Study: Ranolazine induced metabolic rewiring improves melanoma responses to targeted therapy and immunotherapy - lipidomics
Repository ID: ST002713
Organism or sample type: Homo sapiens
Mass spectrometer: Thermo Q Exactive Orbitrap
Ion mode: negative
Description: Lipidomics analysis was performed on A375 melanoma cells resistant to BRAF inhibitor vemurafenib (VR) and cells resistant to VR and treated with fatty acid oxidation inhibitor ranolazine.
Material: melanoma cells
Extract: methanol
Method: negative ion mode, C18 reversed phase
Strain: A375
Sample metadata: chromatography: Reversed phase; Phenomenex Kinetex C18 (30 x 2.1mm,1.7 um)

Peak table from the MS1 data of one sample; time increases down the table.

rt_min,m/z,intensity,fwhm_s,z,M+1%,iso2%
4.35,847.5832,7.7e4,6,1,49,-
4.35,819.5529,3.8e4,4,-,-,-
4.35,861.5517,3.4e4,3,-,-,-
4.36,243.9533,2.8e4,2,-,-,-
4.36,427.3073,2.5e4,6,-,-,-
4.37,318.1644,2.9e4,26,-,-,-
4.37,499.2921,2.6e4,8,-,-,-
4.38,633.6203,3.1e4,3,-,-,-
4.38,181.0864,2.5e4,2,-,-,-
4.38,257.1034,1.4e5,91,-,-,-
4.38,517.3025,4.0e4,49,-,-,-
4.38,494.2250,3.1e4,15,-,-,-
4.38,461.2043,3.1e4,28,-,-,-
4.38,233.1548,2.8e4,15,-,-,-
4.38,229.1809,2.7e4,7,-,-,-
4.38,191.1073,2.7e4,14,-,-,-
4.38,358.1964,2.3e4,3,-,-,-
4.39,391.3168,3.3e4,14,-,-,-
4.39,559.3134,2.8e4,3,-,-,-
4.39,301.1444,2.4e4,10,-,-,-
4.40,311.1869,2.9e4,15,-,-,-
4.40,545.2590,2.8e4,6,-,-,-
4.40,529.2643,3.4e4,33,-,-,-
4.40,403.1619,3.1e4,10,-,-,-
4.40,506.2247,2.9e4,6,-,-,-
4.40,496.2409,2.9e4,15,-,-,-
4.40,215.0560,2.7e4,5,-,-,-
4.40,397.2965,2.7e4,15,-,-,-
4.40,387.2394,2.6e4,3,-,-,-
4.40,193.0865,2.4e4,7,-,-,-
4.41,397.2599,3.2e4,23,-,-,-
4.41,272.1227,2.7e4,7,-,-,-
4.41,495.4429,3.6e4,41,-,-,-
4.41,417.1924,3.2e4,29,-,-,-
4.41,295.1190,2.9e4,4,-,-,-
4.41,267.2335,2.7e4,17,-,-,-
4.41,168.0659,2.3e4,3,-,-,-
4.42,377.1828,2.9e4,19,-,-,-
4.42,543.2812,2.8e4,7,-,-,-
4.42,288.9956,2.6e4,7,-,-,-
4.42,363.1671,2.4e4,5,-,-,-
4.43,353.3067,3.4e4,19,-,-,-
4.43,353.2703,3.3e4,21,-,-,-
4.43,421.2097,3.1e4,39,-,-,-
4.43,413.1568,2.3e4,5,-,-,-
4.43,347.2081,2.2e4,2,-,-,-
4.43,436.2067,1.1e5,60,-,-,-
4.43,477.2503,9.6e4,71,-,-,-
4.43,517.2663,4.7e4,67,-,-,-
4.43,471.2239,4.3e4,62,-,-,-
4.43,292.0257,3.6e4,23,-,-,-
4.43,421.2456,3.2e4,26,-,-,-
4.43,431.2658,2.7e4,14,-,-,-
4.43,245.0669,2.7e4,7,-,-,-
4.43,469.2802,2.6e4,5,-,-,-
4.43,340.2037,2.3e4,6,-,-,-
4.43,483.3700,2.2e4,4,-,-,-
4.44,531.2815,4.3e4,63,-,-,-
4.44,441.2136,3.9e4,57,-,-,-
4.44,455.2291,3.6e4,28,-,-,-
4.44,216.0956,3.3e4,26,-,-,-
4.44,487.2184,3.2e4,35,-,-,-
4.44,441.3229,3.0e4,30,-,-,-
4.44,450.1985,2.8e4,6,-,-,-
4.44,162.0189,2.5e4,5,-,-,-
4.45,207.1388,4.4e4,65,-,-,-
4.45,493.2668,4.2e4,63,-,-,-
4.45,535.2773,3.0e4,5,-,-,-
4.45,330.1648,3.0e4,27,-,-,-
4.45,465.4682,2.7e4,5,-,-,-
4.46,495.2818,3.1e4,7,-,-,-
4.46,531.3180,2.8e4,11,-,-,-
4.46,345.1199,2.4e4,2,-,-,-
4.47,183.0366,5.5e4,38,-,-,-
4.47,411.3122,3.0e4,21,-,-,-
4.47,561.2915,2.3e4,4,-,-,-
4.47,246.1067,2.3e4,5,-,-,-
4.47,453.2349,3.7e4,34,-,-,-
4.47,545.2969,3.3e4,42,-,-,-
4.47,299.0776,2.6e4,12,-,-,-
4.48,411.2030,3.2e4,44,-,-,-
4.48,469.2442,2.9e4,8,-,-,-
4.48,365.1375,2.4e4,4,-,-,-
4.48,357.1198,2.2e4,3,-,-,-
4.48,383.1721,3.8e4,63,-,-,-
4.48,375.1817,3.1e4,19,-,-,-
4.48,547.3130,2.8e4,23,-,-,-
4.48,579.5369,2.6e4,3,-,-,-
4.48,432.2333,2.3e4,3,-,-,-
4.48,471.2969,2.3e4,5,-,-,-
4.49,525.2508,9.5e4,66,1,48,-
4.49,277.0672,4.8e4,21,-,-,-
4.49,387.2396,2.6e4,5,-,-,-
4.49,203.0922,2.6e4,4,-,-,-
4.49,481.4271,2.2e4,3,-,-,-
4.50,411.2394,2.7e4,21,-,-,-
4.50,346.1595,2.3e4,2,-,-,-
4.50,540.2668,2.7e4,2,-,-,-
4.50,570.2781,2.5e4,5,-,-,-
4.52,271.1921,6.5e4,72,-,-,-
4.52,232.9754,4.7e4,26,-,-,-
4.52,292.0619,4.6e4,25,-,-,-
4.52,508.2403,3.1e4,23,-,-,-
4.52,489.2347,4.4e4,62,-,-,-
4.52,419.1937,3.9e4,54,-,-,-
4.52,369.2288,2.8e4,5,-,-,-
4.52,229.1809,2.8e4,15,-,-,-
4.52,358.1965,2.6e4,7,-,-,-
4.52,509.4219,2.4e4,8,-,-,-
4.52,568.2618,2.4e4,3,-,-,-
4.52,579.5368,2.3e4,7,-,-,-
4.53,361.1877,6.4e4,67,-,-,-
4.53,475.2197,4.8e4,55,-,-,-
4.53,182.0817,3.4e4,11,-,-,-
4.53,455.2656,3.2e4,30,-,-,-
4.53,371.2445,3.2e4,30,-,-,-
4.53,552.2668,2.9e4,16,-,-,-
4.53,512.2361,2.9e4,31,-,-,-
4.53,450.1984,2.7e4,13,-,-,-
4.54,331.1406,1.1e5,57,-,-,-
4.54,194.0489,3.2e4,21,-,-,-
4.54,290.9693,3.2e4,31,-,-,-
4.54,475.2922,3.2e4,27,-,-,-
4.54,425.2916,2.8e4,8,-,-,-
4.54,427.3071,2.5e4,10,-,-,-
4.54,295.1556,2.5e4,7,-,-,-
4.54,272.1228,2.4e4,5,-,-,-
4.54,233.1032,4.2e4,63,-,-,-
4.54,439.3800,3.4e4,43,-,-,-
4.54,427.2705,2.6e4,12,-,-,-
4.54,391.3160,2.4e4,3,-,-,-
4.55,415.1614,3.1e4,28,-,-,-
4.55,343.2493,2.3e4,5,-,-,-
4.55,288.0312,7.7e4,56,-,-,-
4.55,274.1382,3.5e4,22,-,-,-
4.55,367.1768,3.2e4,3,-,-,-
4.55,575.3083,2.8e4,23,-,-,-
4.55,409.3329,2.8e4,2,-,-,-
4.55,483.3700,2.7e4,2,-,-,-
4.55,492.2093,2.5e4,13,-,-,-
4.55,371.2808,2.5e4,5,-,-,-
4.56,547.2761,3.3e4,24,-,-,-
4.56,511.2761,2.5e4,9,-,-,-
4.57,559.2761,2.8e4,18,-,-,-
4.57,388.2071,2.7e4,8,-,-,-
4.58,433.2089,6.8e4,60,-,-,-
4.58,326.1884,5.6e4,59,-,-,-
4.58,427.1981,5.4e4,60,-,-,-
4.58,543.2815,3.4e4,13,-,-,-
4.58,463.2564,3.4e4,36,-,-,-
4.58,311.1145,3.3e4,44,-,-,-
4.58,531.2443,2.9e4,22,-,-,-
4.58,135.0441,2.6e4,2,-,-,-
4.58,181.0864,2.6e4,10,-,-,-
4.58,193.0865,2.3e4,6,-,-,-
4.59,487.2922,2.9e4,21,-,-,-
4.59,451.4527,2.8e4,19,-,-,-
4.59,535.2772,2.6e4,9,-,-,-
4.59,535.3131,3.3e4,20,-,-,-
4.59,478.2533,3.2e4,21,-,-,-
4.59,529.3020,3.2e4,22,-,-,-
4.59,167.0819,3.0e4,13,-,-,-
4.59,524.2355,2.6e4,3,-,-,-
4.59,517.2300,2.5e4,2,-,-,-
4.59,675.6668,2.4e4,2,-,-,-
4.60,407.1941,3.7e4,39,-,-,-
4.60,215.0560,3.3e4,18,-,-,-
4.60,228.1241,3.1e4,11,-,-,-
4.60,214.1447,2.9e4,7,-,-,-
4.60,371.1355,2.8e4,13,-,-,-
4.60,180.1024,2.8e4,6,-,-,-
4.60,501.3080,2.8e4,10,-,-,-
4.60,168.0659,2.7e4,6,-,-,-
4.60,170.0816,2.5e4,7,-,-,-
4.60,300.1540,2.5e4,6,-,-,-
4.61,379.1984,5.0e4,61,-,-,-
4.61,427.3071,2.7e4,8,-,-,-
4.61,413.2915,2.5e4,15,-,-,-
4.61,499.2554,3.4e4,23,-,-,-
4.61,533.2615,3.2e4,19,-,-,-
4.61,335.1719,3.1e4,21,-,-,-
4.61,495.2819,2.7e4,3,-,-,-
4.62,559.3133,2.8e4,15,-,-,-
4.62,499.2921,2.8e4,8,-,-,-
4.62,367.2495,2.6e4,11,-,-,-
4.62,158.0814,2.6e4,4,-,-,-
4.62,183.1133,2.5e4,6,-,-,-
4.62,513.2699,2.3e4,6,-,-,-
4.63,449.2406,5.5e4,67,-,-,-
4.63,451.2565,3.2e4,30,-,-,-
4.63,427.2705,2.3e4,6,-,-,-
4.64,545.2593,2.9e4,12,-,-,-
4.64,301.1443,2.4e4,2,-,-,-
4.64,435.2610,3.1e4,45,-,-,-
4.64,181.0976,2.5e4,7,-,-,-
4.64,164.0710,2.5e4,5,-,-,-
4.64,481.4270,2.5e4,5,-,-,-
4.64,141.0911,2.2e4,5,-,-,-
4.65,204.9729,3.1e4,38,-,-,-
4.65,419.2661,2.9e4,6,-,-,-
4.65,494.2247,2.9e4,6,-,-,-
4.65,492.2092,2.5e4,3,-,-,-
4.66,633.6201,2.8e4,12,-,-,-
4.66,469.2442,2.7e4,9,-,-,-
4.66,509.4218,2.6e4,3,-,-,-
4.66,151.0868,2.3e4,2,-,-,-
4.66,549.2929,2.3e4,5,-,-,-
4.66,172.0973,2.3e4,2,-,-,-
4.66,513.3074,2.1e4,2,-,-,-
4.66,371.2809,2.6e4,2,-,-,-
4.66,550.2508,2.4e4,5,-,-,-
4.67,359.1358,4.2e4,56,-,-,-
4.67,209.1293,3.2e4,11,-,-,-
4.67,375.2397,2.5e4,6,-,-,-
4.67,531.3180,2.4e4,5,-,-,-
4.67,181.0864,2.2e4,4,-,-,-
4.67,319.1403,3.4e4,44,-,-,-
4.67,363.1670,2.8e4,13,-,-,-
4.67,288.9957,2.6e4,10,-,-,-
4.67,358.1964,2.4e4,3,-,-,-
4.67,464.1781,2.2e4,4,-,-,-
4.68,303.1454,5.7e4,59,-,-,-
4.68,405.1781,3.9e4,39,-,-,-
4.68,466.1939,2.6e4,3,-,-,-
4.68,357.1196,2.4e4,7,-,-,-
4.68,397.2963,2.4e4,5,-,-,-
4.69,391.3056,2.5e4,3,-,-,-
4.69,260.1223,2.4e4,5,-,-,-
4.69,295.1554,2.3e4,4,-,-,-
4.69,335.1719,2.3e4,2,-,-,-
4.69,375.1667,7.5e4,72,-,-,-
4.69,231.1239,4.4e4,65,-,-,-
4.69,345.1198,2.7e4,5,-,-,-
4.69,316.1488,2.3e4,5,-,-,-
4.70,315.1817,9.0e4,132,-,-,-
4.70,285.0986,5.7e4,68,-,-,-
4.70,373.1515,5.2e4,57,-,-,-
4.70,375.2942,4.0e4,51,-,-,-
4.70,315.2180,2.8e4,8,-,-,-
4.70,246.1067,2.6e4,6,-,-,-
4.70,552.2671,2.4e4,4,-,-,-
4.70,299.0775,2.3e4,9,-,-,-
4.71,259.1190,1.6e5,63,-,-,-
4.71,225.9265,1.4e5,6,-,-,-
4.71,201.1129,9.7e4,59,-,-,-
4.71,213.0767,9.6e4,64,-,-,-
4.71,187.0607,6.9e4,66,-,-,-
4.71,360.2397,5.9e4,6,-,-,-
4.71,275.1142,5.1e4,25,-,-,-
4.71,229.0718,4.5e4,61,-,-,-
4.71,247.1190,4.1e4,60,-,-,-
4.71,273.1711,3.5e4,16,-,-,-
4.71,347.1356,3.3e4,20,-,-,-
4.71,301.0933,3.2e4,37,-,-,-
4.71,403.1620,3.2e4,11,-,-,-
4.71,385.2966,2.7e4,8,-,-,-
4.71,189.8609,2.7e4,4,-,-,-
4.71,129.0182,2.6e4,6,-,-,-
4.71,189.0764,2.2e4,9,-,-,-
4.71,369.2289,2.2e4,4,-,-,-
4.71,283.0824,2.1e4,4,-,-,-
4.71,404.1053,7.1e4,4,-,-,-
4.71,259.0827,5.9e4,63,-,-,-
4.71,303.1091,5.6e4,29,-,-,-
4.71,377.0862,5.4e4,4,-,-,-
4.71,361.1514,5.2e4,58,-,-,-
4.71,189.0400,4.0e4,46,-,-,-
4.71,245.0668,3.9e4,16,-,-,-
4.71,203.0921,3.3e4,10,-,-,-
4.71,289.0937,3.1e4,5,-,-,-
4.71,198.9074,3.1e4,3,-,-,-
4.71,257.0671,2.8e4,3,-,-,-
4.71,221.0669,2.3e4,5,-,-,-
4.72,245.8950,1.3e5,3,-,-,-
4.72,317.1248,8.2e4,61,-,-,-
4.72,187.0971,7.8e4,73,-,-,-
4.72,261.0983,4.7e4,28,-,-,-
4.72,241.0718,3.6e4,37,-,-,-
4.72,218.8765,3.1e4,3,-,-,-
4.72,343.2493,3.1e4,11,-,-,-
4.72,211.9464,3.0e4,2,-,-,-
4.72,190.8587,2.3e4,2,-,-,-
4.73,341.1094,1.6e5,4,1,13,-
4.73,231.9435,6.5e4,4,-,-,-
4.73,219.9775,5.8e4,3,-,-,-
4.73,247.0825,3.8e4,10,-,-,-
4.73,136.8906,3.0e4,3,-,-,-
4.73,222.9518,2.4e4,2,-,-,-
4.73,220.9959,2.1e4,2,-,-,-
4.73,219.0872,1.8e4,8,-,-,-
4.73,202.9871,5.7e4,3,-,-,-
4.73,192.9582,3.8e4,3,-,-,-
4.73,203.0229,2.8e4,3,-,-,-
4.73,203.0557,2.5e4,11,-,-,-
4.73,401.1305,2.4e4,3,-,-,-
4.73,185.0452,2.4e4,7,-,-,-
4.73,175.0605,2.0e4,6,-,-,-
4.74,243.9531,8.3e4,11,-,-,-
4.74,299.0066,4.0e4,2,-,-,-
4.74,337.2370,3.1e4,5,-,-,-
4.74,131.0338,2.7e4,13,-,-,-
4.74,172.9573,2.2e4,2,-,-,-
4.74,185.9106,2.1e4,10,-,-,-
4.75,143.9905,1.0e5,2,-,-,-
4.75,145.0497,4.3e4,21,-,-,-
4.75,181.9371,4.1e4,2,-,-,-
4.75,127.0002,3.8e4,2,-,-,-
4.75,288.8977,2.8e4,2,-,-,-
4.75,154.9465,2.5e4,2,-,-,-
4.75,171.0265,2.3e4,2,-,-,-
4.75,165.0273,2.0e4,4,-,-,-
4.75,174.0012,1.8e4,8,-,-,-
4.75,144.0268,1.7e4,3,-,-,-
4.75,168.0019,9.5e4,7,-,-,-
4.75,223.0199,8.5e4,6,-,-,-
4.75,141.0523,8.1e4,2,-,-,-
4.75,305.0235,8.0e4,6,-,-,-
4.75,142.0192,6.7e4,13,-,-,-
4.75,200.9447,5.7e4,4,-,-,-
4.75,387.0268,4.5e4,6,-,-,-
4.75,766.5401,1.9e4,4,-,-,-
4.75,373.0110,1.8e4,5,-,-,-
4.75,846.6226,1.4e4,4,-,-,-
4.76,742.5406,3.1e4,5,-,-,-
4.78,283.1666,5.0e4,5,-,-,-
4.78,198.8968,2.7e4,3,-,-,-
4.78,276.8748,2.4e4,4,-,-,-
4.78,744.5559,3.6e4,7,-,-,-
4.78,282.9487,2.9e4,5,-,-,-
4.78,819.5968,2.7e4,5,-,-,-
4.78,196.9011,1.8e4,4,-,-,-
4.78,469.0297,1.8e4,4,-,-,-
4.78,209.1292,1.6e4,6,-,-,-
4.78,1379.9928,1.4e4,3,-,-,-
4.78,345.0160,1.3e4,5,-,-,-
4.79,844.6087,4.0e4,5,1,45,-
4.79,816.5775,2.4e4,5,-,-,-
4.79,716.5249,1.6e4,4,-,-,-
4.79,885.5508,1.4e4,3,-,-,-
4.79,223.0973,8.8e3,3,-,-,-
4.80,786.5303,2.2e4,6,-,-,-
4.80,246.9811,1.9e4,8,-,-,-
4.80,834.5302,1.9e4,6,1,67,-
4.80,197.0926,1.2e4,5,-,-,-
4.80,228.1240,1.2e4,4,-,-,-
4.80,210.1132,1.2e4,8,-,-,-
4.80,483.2611,1.2e4,3,-,-,-
4.80,331.9592,1.2e4,5,-,-,-
4.81,788.5460,1.2e5,6,1,53,18
4.81,228.1604,2.5e4,8,-,-,-
4.81,482.2547,1.5e4,4,-,-,-
4.81,165.0549,1.3e4,4,-,-,-
4.81,149.0710,1.0e4,3,-,-,-
4.81,836.5447,2.2e4,6,1,52,-
4.81,328.9847,1.7e4,7,-,-,-
4.81,410.9874,1.6e4,6,-,-,-
4.81,255.1352,1.0e4,2,-,-,-
4.81,189.1127,1.0e4,4,-,-,-
4.81,200.1289,9.9e3,4,-,-,-
4.82,760.5141,3.1e4,6,1,48,-
4.82,283.2798,1.3e4,8,-,-,-
4.82,309.2802,1.3e4,8,-,-,-
4.82,281.2125,9.5e3,4,-,-,-
4.83,141.0658,1.2e4,3,-,-,-
4.83,209.1543,1.1e4,5,-,-,-
4.83,188.1286,2.1e4,6,-,-,-
4.83,223.1450,1.9e4,8,-,-,-
4.83,195.1134,1.7e4,4,-,-,-
4.83,286.1665,1.7e4,4,-,-,-
4.83,214.1446,1.5e4,4,-,-,-
4.83,174.1128,1.4e4,6,-,-,-
4.83,212.0925,1.1e4,3,-,-,-
4.83,214.1082,1.0e4,8,-,-,-
4.84,319.1401,1.3e4,3,-,-,-
4.84,431.1922,1.2e4,7,-,-,-
4.85,361.2599,2.1e4,8,-,-,-
4.85,341.2699,1.2e4,7,-,-,-
4.85,237.1495,9.8e3,10,-,-,-
4.85,399.2388,8.9e3,3,-,-,-
4.86,473.2391,1.2e4,2,-,-,-
4.86,255.2509,1.1e4,7,-,-,-
4.86,347.1349,1.0e4,6,-,-,-
4.87,403.2704,3.8e4,9,-,-,-
4.87,1479.9844,1.8e4,7,-,-,-
4.87,283.2806,1.5e4,6,-,-,-
4.87,1379.9884,1.3e4,6,-,-,-
4.87,271.0826,1.0e4,2,-,-,-
4.87,405.2860,3.1e4,9,-,-,-
4.87,445.3535,1.9e4,8,-,-,-
4.87,364.9609,1.3e4,10,-,-,-
4.87,297.2073,7.2e3,3,-,-,-
4.88,375.2754,1.4e4,8,-,-,-
4.92,147.0288,8.0e3,4,-,-,-
4.92,325.2387,7.5e3,4,-,-,-
4.93,140.0342,6.8e3,4,-,-,-
4.95,345.1922,8.6e3,4,-,-,-
